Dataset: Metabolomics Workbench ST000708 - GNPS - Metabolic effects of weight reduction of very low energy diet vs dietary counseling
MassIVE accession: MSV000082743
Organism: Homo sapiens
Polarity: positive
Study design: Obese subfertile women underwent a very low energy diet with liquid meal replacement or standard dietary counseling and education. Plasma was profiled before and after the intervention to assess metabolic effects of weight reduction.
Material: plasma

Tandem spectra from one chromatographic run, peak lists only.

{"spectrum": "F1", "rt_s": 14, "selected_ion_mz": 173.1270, "peaks": [[71.9429,66],[71.9568,95],[89.0354,588],[109.1048,130],[112.9195,510],[113.9490,223],[113.9617,83],[113.9767,33],[130.0610,71],[131.0815,807],[131.0966,129],[154.9324,256],[154.9735,145],[155.0691,77],[155.0935,58],[156.0856,39],[173.1275,999]]}

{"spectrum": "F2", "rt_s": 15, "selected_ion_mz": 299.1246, "peaks": [[91.0674,34],[96.9503,150],[130.9377,731],[152.9085,31],[153.0167,43],[154.9275,55],[178.9584,42],[180.9750,47],[186.9993,999],[196.9176,35],[216.9713,44],[239.1366,50],[243.0612,415],[257.1478,56],[281.2473,59],[282.1330,34],[282.1854,110],[299.1213,681]]}

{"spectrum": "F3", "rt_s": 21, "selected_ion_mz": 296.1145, "peaks": [[104.1066,60],[112.8968,284],[114.8923,999],[136.9429,30],[137.9423,30],[149.0153,52],[149.0276,47],[153.0324,42],[155.0909,75],[166.0057,44],[184.0207,35],[198.0928,36],[205.0875,86],[213.9712,86],[236.9942,220],[261.0946,166],[261.1357,83]]}

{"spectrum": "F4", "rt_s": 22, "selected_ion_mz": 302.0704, "peaks": [[120.9647,33],[136.9397,999],[137.9432,605],[202.9660,32],[203.9717,36],[218.9435,202],[219.9464,417]]}

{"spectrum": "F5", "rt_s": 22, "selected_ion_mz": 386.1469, "peaks": [[112.8957,211],[136.9430,127],[137.9423,81],[138.9384,999],[139.9158,81],[139.9439,355],[189.9772,190],[202.9700,122],[203.9736,98],[205.9715,90],[220.9392,347],[221.9429,422],[284.9767,155],[285.9754,372],[286.9799,97],[287.9680,367],[287.9916,58],[288.0045,58],[288.0135,94],[301.9449,40],[302.9292,219],[302.9485,366],[303.9489,896],[304.0474,140],[304.0812,60],[304.1341,150],[339.9662,42],[341.9730,42]]}

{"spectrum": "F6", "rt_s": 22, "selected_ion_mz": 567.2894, "peaks": [[112.8959,999],[114.8918,571],[136.9396,417],[138.9376,320],[207.0102,342],[218.9389,602],[222.9883,557],[234.9153,806],[244.9630,372],[292.8768,970],[294.8769,612],[304.9459,356],[316.9233,392],[320.9127,304],[326.9807,276],[371.1131,425],[386.9848,300],[387.0949,567],[387.1108,467],[403.0174,681],[403.0939,272],[466.7982,293],[468.7721,588],[468.9668,367],[469.0648,294],[469.0854,514],[469.1263,478],[507.1160,917]]}

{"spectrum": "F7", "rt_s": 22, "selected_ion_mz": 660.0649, "peaks": [[112.8934,738],[114.8899,551],[136.9365,348],[138.9357,526],[201.9394,352],[208.0107,501],[234.9136,820],[294.8621,341],[296.8651,769],[300.9513,516],[316.9274,618],[318.9221,974],[380.0709,387],[381.9167,388],[421.9255,916],[463.9258,748],[472.8512,431],[479.8849,435],[490.8678,439],[561.8070,470],[561.8543,999],[561.8906,705],[561.9191,353],[561.9609,588],[562.3206,353],[599.8402,971],[601.1978,487],[654.8235,381]]}

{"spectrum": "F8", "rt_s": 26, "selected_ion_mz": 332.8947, "peaks": [[136.9392,999],[234.9163,857],[332.8960,319]]}

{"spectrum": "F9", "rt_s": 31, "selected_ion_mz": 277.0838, "peaks": [[93.0704,5],[98.9760,172],[112.8943,45],[133.1007,6],[134.9963,19],[156.9327,27],[157.0153,142],[157.0296,20],[157.0464,13],[175.0221,21],[199.0277,23],[207.1514,8],[217.0712,63],[277.0851,999]]}

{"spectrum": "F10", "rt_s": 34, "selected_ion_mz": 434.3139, "peaks": [[59.0627,106],[119.0833,199],[120.0872,118],[121.0924,33],[135.0835,53],[136.0860,57],[137.0817,27],[282.1352,27],[283.1403,32],[374.1913,60],[376.2541,30],[416.2195,63],[416.2953,39],[417.2201,876],[434.3163,999]]}

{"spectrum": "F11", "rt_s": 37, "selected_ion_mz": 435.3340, "peaks": [[119.0850,80],[120.0894,45],[302.1878,54],[337.1066,75],[352.1835,39],[353.0667,49],[353.0895,47],[375.1085,64],[376.2636,999],[418.2106,126],[418.2287,68],[418.2470,85],[435.3307,963]]}

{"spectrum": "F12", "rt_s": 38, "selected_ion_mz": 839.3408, "peaks": [[425.1263,43],[425.1450,163],[453.1685,999],[463.3719,103],[464.3644,119]]}

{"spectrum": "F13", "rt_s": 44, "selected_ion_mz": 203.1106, "peaks": [[82.9984,999],[101.0083,548],[102.0904,163],[142.0795,77],[143.0222,200],[143.0536,455],[161.0639,54],[203.1144,248]]}

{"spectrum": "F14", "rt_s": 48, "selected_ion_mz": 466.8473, "peaks": [[393.1022,27],[394.0867,61],[406.9483,28],[409.1851,14],[450.1565,117],[450.1868,58],[466.8429,999]]}

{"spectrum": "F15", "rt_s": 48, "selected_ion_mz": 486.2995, "peaks": [[55.0553,30],[88.1089,38],[100.1147,162],[331.1239,37],[486.3009,999]]}

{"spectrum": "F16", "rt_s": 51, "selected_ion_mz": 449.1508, "peaks": [[98.9848,113],[208.9518,110],[209.9560,51],[210.9520,53],[260.9895,43],[319.9290,98],[320.9222,80],[321.9221,126],[337.0220,272],[393.0840,624],[430.8949,41],[431.3046,33],[431.8918,999],[449.1485,579]]}

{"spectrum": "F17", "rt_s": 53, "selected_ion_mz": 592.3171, "peaks": [[88.1133,239],[184.0687,15],[471.9579,35],[512.4127,102],[512.4304,47],[532.0220,28],[532.1205,28],[550.1345,29],[575.3774,20],[592.3181,999]]}

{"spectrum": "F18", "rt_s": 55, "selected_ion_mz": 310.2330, "peaks": [[79.0570,16],[97.0686,11],[101.0597,69],[101.0684,15],[140.0460,10],[166.0938,11],[167.0835,11],[177.0914,12],[184.1073,12],[209.0979,13],[223.1192,26],[226.0806,18],[226.1177,13],[237.1035,81],[250.1820,32],[250.2152,23],[251.1220,14],[265.1727,52],[268.1200,24],[268.1382,19],[268.1685,24],[275.1602,14],[292.1586,20],[292.2238,10],[293.1788,270],[293.2064,35],[293.2234,58],[310.2350,999]]}

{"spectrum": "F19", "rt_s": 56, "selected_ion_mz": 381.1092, "peaks": [[98.9822,35],[172.9418,81],[172.9785,22],[200.9704,41],[212.9504,28],[214.9500,39],[214.9914,44],[216.9217,22],[232.9927,17],[239.1312,63],[259.0028,15],[260.9197,21],[260.9569,130],[260.9730,19],[260.9907,16],[261.0286,27],[276.9778,19],[280.1568,16],[320.9326,37],[320.9695,25],[321.1339,100],[321.1689,18],[321.2246,23],[322.1324,14],[324.9085,12],[324.9158,53],[345.2813,21],[381.1101,999]]}

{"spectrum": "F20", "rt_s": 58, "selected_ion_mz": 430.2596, "peaks": [[88.1123,999],[184.0757,103],[250.1749,39],[282.1150,31],[310.1844,55],[325.9957,34],[333.3070,62],[347.1483,81],[369.0178,36],[369.9869,48],[370.2418,114],[377.3008,36],[413.2036,101],[413.2991,152],[413.3355,66],[430.2562,597]]}

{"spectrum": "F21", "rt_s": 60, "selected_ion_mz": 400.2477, "peaks": [[88.1129,999],[239.1233,101],[239.1377,59],[288.0690,31],[299.1451,103],[337.3268,34],[400.2486,479]]}

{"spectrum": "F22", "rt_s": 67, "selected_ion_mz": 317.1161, "peaks": [[98.9745,120],[123.1333,24],[134.1208,102],[212.1638,32],[214.9504,32],[254.9882,140],[256.9580,467],[256.9742,334],[258.2554,141],[264.2380,36],[282.2568,258],[317.1188,999]]}

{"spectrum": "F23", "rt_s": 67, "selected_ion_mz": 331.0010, "peaks": [[91.0555,500],[92.0593,267],[98.9852,999],[149.0235,548],[150.0233,357],[150.0344,93],[174.9907,134],[176.9899,532],[205.0849,145],[206.0775,36],[206.0907,255],[225.0578,114],[247.1275,159],[252.9829,40],[253.0019,299],[254.9995,162],[287.0645,129],[314.1365,311],[314.1534,202],[314.1725,45],[314.2338,90],[331.0029,454]]}

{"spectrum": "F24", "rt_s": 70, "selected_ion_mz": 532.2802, "peaks": [[86.0978,10],[104.1068,46],[165.0820,10],[412.1277,5],[435.3663,17],[473.1782,18],[473.2015,175],[473.2365,56],[489.2594,6],[510.2982,6],[515.3594,9],[515.3707,37],[532.2779,999]]}

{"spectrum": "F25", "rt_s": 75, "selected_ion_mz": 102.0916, "peaks": [[60.0476,999],[60.0835,71],[102.0932,753]]}

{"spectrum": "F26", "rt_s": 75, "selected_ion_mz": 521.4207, "peaks": [[86.0976,36],[104.1078,155],[105.1110,42],[124.9995,58],[184.0730,999],[185.0761,286],[338.2785,31],[503.3319,430],[519.6851,34]]}

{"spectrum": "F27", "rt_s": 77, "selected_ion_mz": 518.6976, "peaks": [[104.1095,80],[192.9575,36],[313.2719,92],[455.1644,389],[455.1904,999],[455.3487,56],[456.2047,333],[473.1799,472],[474.2336,113],[488.2642,57],[503.3349,117]]}

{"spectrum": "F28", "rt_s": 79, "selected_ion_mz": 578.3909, "peaks": [[104.1075,33],[184.0733,101],[502.3261,73],[520.3354,999],[578.3904,181]]}

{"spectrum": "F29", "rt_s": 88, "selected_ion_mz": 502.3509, "peaks": [[104.1068,18],[131.0076,12],[161.0172,8],[165.0933,9],[209.1149,9],[247.2079,9],[291.2314,20],[313.2736,95],[319.2726,11],[319.2896,21],[330.2828,22],[359.1977,22],[359.2049,11],[359.2168,17],[361.2796,87],[399.2471,23],[443.2737,255],[443.3132,10],[459.2462,9],[484.2663,9],[484.2838,36],[485.3517,92],[500.7685,18],[502.3493,999]]}

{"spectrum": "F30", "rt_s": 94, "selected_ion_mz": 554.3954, "peaks": [[184.0725,128],[478.3265,58],[496.3395,999],[554.3937,135]]}

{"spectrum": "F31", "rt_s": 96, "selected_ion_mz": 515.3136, "peaks": [[86.0995,7],[104.1081,83],[136.9308,7],[162.9450,24],[184.0714,7],[192.9575,7],[236.9821,5],[240.0989,13],[260.9233,8],[286.9420,6],[295.1952,11],[313.2741,34],[316.9519,12],[346.9564,6],[367.1381,9],[375.1622,8],[419.1948,13],[419.2600,13],[431.1897,36],[455.1572,9],[456.2495,5],[475.2158,17],[476.7732,7],[478.2654,26],[478.3306,124],[485.7801,58],[513.6758,14],[515.3140,999]]}

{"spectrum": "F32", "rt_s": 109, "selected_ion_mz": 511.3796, "peaks": [[104.1068,35],[124.9989,50],[184.0727,999],[185.0756,277],[493.3484,173]]}

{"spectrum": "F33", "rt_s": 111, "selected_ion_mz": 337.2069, "peaks": [[135.9847,35],[136.9919,47],[139.0043,35],[156.9758,124],[156.9975,37],[165.0195,51],[170.9913,192],[183.0114,40],[185.0108,41],[199.0184,56],[211.0231,137],[216.9482,44],[241.0705,31],[254.1663,143],[279.0969,66],[319.1967,999],[320.2882,36],[337.2026,55]]}

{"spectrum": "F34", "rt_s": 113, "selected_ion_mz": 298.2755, "peaks": [[84.0861,70],[127.0851,22],[133.1048,88],[196.9106,27],[196.9552,107],[197.0860,161],[211.1644,28],[238.1163,133],[263.1615,248],[280.2390,96],[298.2764,999]]}

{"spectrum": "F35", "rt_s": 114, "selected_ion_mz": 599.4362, "peaks": [[319.1940,999],[599.4398,627]]}

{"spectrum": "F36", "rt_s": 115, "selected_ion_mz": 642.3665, "peaks": [[184.0678,61],[425.2731,39],[437.3334,108],[459.3056,925],[459.3452,109],[459.3713,40],[507.4127,42],[561.4957,44],[580.3167,45],[583.3021,999],[606.2783,58],[640.3594,35]]}

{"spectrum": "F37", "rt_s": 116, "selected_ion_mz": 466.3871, "peaks": [[81.0681,35],[93.0654,48],[151.1097,41],[177.1650,70],[199.1504,74],[207.1825,48],[263.1669,36],[279.2316,203],[283.2361,37],[287.2466,56],[305.2371,43],[307.2752,39],[319.2713,59],[365.2016,32],[385.3578,211],[389.3425,60],[389.3596,33],[395.3271,99],[403.3599,999],[413.3418,770],[431.3556,749],[449.3575,512],[449.3908,47],[466.3886,380]]}

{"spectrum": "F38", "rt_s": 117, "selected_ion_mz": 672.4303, "peaks": [[124.9972,11],[184.0717,205],[451.2155,8],[488.3376,17],[489.3503,25],[531.3751,18],[532.3334,39],[612.3244,14],[613.3224,28],[613.3453,7],[613.3813,28],[672.4216,999]]}

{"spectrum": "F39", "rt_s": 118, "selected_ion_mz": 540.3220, "peaks": [[104.1067,183],[139.0812,26],[262.0721,32],[402.0437,33],[435.1701,58],[436.1570,44],[437.1996,35],[445.3918,35],[469.3885,96],[473.2629,36],[477.1868,73],[477.3872,36],[480.1478,186],[480.1736,107],[482.3584,165],[482.3791,43],[487.4178,160],[489.2168,86],[492.2669,37],[505.4206,238],[522.3839,51],[523.1375,38],[523.4078,51],[523.4307,188],[523.4636,38],[532.3279,128],[532.3527,26],[540.3198,999]]}

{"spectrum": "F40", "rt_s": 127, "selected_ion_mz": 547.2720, "peaks": [[59.0621,130],[86.0984,17],[146.9803,88],[285.2850,19],[342.3084,174],[342.3425,14],[383.2899,17],[383.3272,11],[403.3176,11],[415.3381,29],[427.2327,35],[431.3371,23],[433.3259,78],[475.3966,12],[487.1790,50],[487.2741,44],[487.3310,83],[488.2659,112],[488.2829,281],[488.3021,96],[488.3304,12],[489.2600,19],[493.4012,42],[511.4052,25],[529.4001,17],[529.4304,176],[545.6327,33],[547.2710,999]]}

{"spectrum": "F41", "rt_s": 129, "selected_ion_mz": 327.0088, "peaks": [[80.9715,130],[98.9841,999],[99.0018,141],[117.0702,80],[151.0569,53],[152.0618,147],[153.0711,171],[168.0820,48],[169.0707,64],[171.0807,64],[174.9889,899],[215.0236,207],[228.0909,111],[229.0887,93],[250.9998,527],[251.0507,146],[267.2003,80],[268.1229,60],[310.1732,32]]}

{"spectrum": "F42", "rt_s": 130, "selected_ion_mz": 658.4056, "peaks": [[184.0695,23],[453.3462,8],[475.3418,180],[557.4485,9],[598.2984,93],[598.3295,9],[599.3332,248],[622.3273,13],[658.4073,999]]}

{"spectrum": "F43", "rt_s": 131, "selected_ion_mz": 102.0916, "peaks": [[60.0477,999],[60.0837,66],[102.0935,693]]}

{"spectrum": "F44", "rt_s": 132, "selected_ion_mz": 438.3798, "peaks": [[89.0599,124],[133.0837,57],[133.0997,123],[149.1297,52],[184.0724,338],[239.1529,552],[252.1365,113],[295.1856,49],[295.1972,134],[296.2019,384],[337.2289,78],[337.2465,52],[378.1876,398],[378.2078,430],[378.2305,83],[379.1575,55],[396.2369,57],[421.3476,999],[421.3727,71]]}

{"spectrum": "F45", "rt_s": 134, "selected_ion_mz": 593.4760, "peaks": [[184.0734,80],[185.1194,15],[261.2225,16],[279.2298,36],[280.2657,11],[281.2602,11],[295.1979,24],[296.1997,40],[317.2045,15],[319.1862,19],[373.3550,20],[391.3709,16],[403.3588,41],[404.3706,17],[405.3571,12],[462.3666,17],[463.3490,21],[476.3759,11],[521.4375,46],[539.4544,32],[540.4590,11],[552.4397,26],[557.4454,35],[557.4627,82],[558.4548,85],[575.4649,241],[576.4703,121],[593.4752,999]]}

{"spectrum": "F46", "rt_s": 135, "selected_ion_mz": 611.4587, "peaks": [[184.0733,54],[279.2301,124],[280.2305,97],[295.1943,965],[313.1999,33],[316.2547,40],[355.2099,43],[403.3491,46],[404.3569,43],[462.3719,39],[491.1380,30],[491.3354,30],[524.3702,41],[524.3867,43],[551.4316,999],[558.4572,159],[576.4711,486],[593.4347,40],[594.4787,227],[594.5034,49]]}

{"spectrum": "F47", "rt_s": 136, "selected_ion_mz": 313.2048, "peaks": [[91.0544,854],[121.0274,47],[149.0225,999],[205.0873,303],[239.0735,47],[252.0981,39],[295.1959,487],[295.2281,126]]}

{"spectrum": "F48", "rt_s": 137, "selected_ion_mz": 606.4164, "peaks": [[184.0730,377],[281.0145,12],[490.3197,56],[546.3311,92],[546.3610,145],[547.2950,60],[548.3472,26],[606.4091,999]]}

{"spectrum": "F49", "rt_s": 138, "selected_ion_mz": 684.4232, "peaks": [[207.0330,28],[341.0168,15],[429.0713,9],[429.0959,30],[501.3544,172],[624.2938,34],[624.3732,11],[625.3508,227],[648.3181,15],[684.4193,999]]}

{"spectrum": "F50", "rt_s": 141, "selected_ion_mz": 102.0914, "peaks": [[60.0474,999],[60.0828,58],[102.0928,647]]}

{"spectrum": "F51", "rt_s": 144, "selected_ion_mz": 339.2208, "peaks": [[114.9657,50],[170.9911,41],[171.0049,30],[256.1264,87],[297.1986,54],[321.2071,999]]}
